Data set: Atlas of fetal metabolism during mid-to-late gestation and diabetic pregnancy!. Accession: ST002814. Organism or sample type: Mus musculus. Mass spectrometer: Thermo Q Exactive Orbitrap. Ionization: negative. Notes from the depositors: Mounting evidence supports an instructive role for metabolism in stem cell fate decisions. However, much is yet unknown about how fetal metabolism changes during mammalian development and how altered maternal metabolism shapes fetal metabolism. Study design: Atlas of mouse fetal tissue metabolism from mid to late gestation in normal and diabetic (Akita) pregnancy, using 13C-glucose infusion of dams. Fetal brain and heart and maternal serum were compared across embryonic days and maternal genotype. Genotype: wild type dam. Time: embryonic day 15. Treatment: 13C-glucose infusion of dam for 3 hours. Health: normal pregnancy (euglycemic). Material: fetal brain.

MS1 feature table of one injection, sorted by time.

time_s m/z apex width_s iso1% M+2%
1026 244.893 2.3e4 14 - -
1026 676.638 2.3e4 45 - -
1026 401.783 2.2e4 38 - -
1026 631.668 2.1e4 17 - -
1026 118.922 2.1e4 21 - -
1030 72.962 1.2e5 28 - -
1030 198.873 7.7e4 28 - -
1030 116.950 6.7e4 24 - -
1030 72.976 6.6e4 17 - -
1030 160.955 6.6e4 31 - -
1030 574.684 6.1e4 24 - -
1030 156.938 6.0e4 91 - -
1030 116.968 5.9e4 11 - -
1030 154.893 5.6e4 28 - -
1030 116.976 5.4e4 28 - -
1030 340.813 5.0e4 21 - -
1030 220.850 4.9e4 28 - -
1030 266.010 4.0e4 84 - -
1030 106.992 4.0e4 31 - -
1030 141.953 3.9e4 24 - -
1030 280.850 3.1e4 18 - -
1030 550.723 3.0e4 28 - -
1030 644.691 2.4e4 35 - -
1030 609.687 2.3e4 24 - -
1030 118.942 2.2e4 24 - -
1030 678.643 1.9e4 21 - -
1030 600.701 1.9e4 38 - -
1030 636.621 1.7e4 49 - -
1030 527.710 1.6e4 35 - -
1034 116.974 1.3e5 14 - -
1034 182.988 1.0e5 83 - -
1034 161.001 8.6e4 21 - -
1034 72.985 8.5e4 21 - -
1034 182.955 7.4e4 56 - -
1034 194.948 7.2e4 70 - -
1034 198.977 4.7e4 17 - -
1034 154.965 3.7e4 24 - -
1034 720.603 2.7e4 24 - -
1034 85.011 2.3e4 21 - -
1034 734.578 2.3e4 45 - -
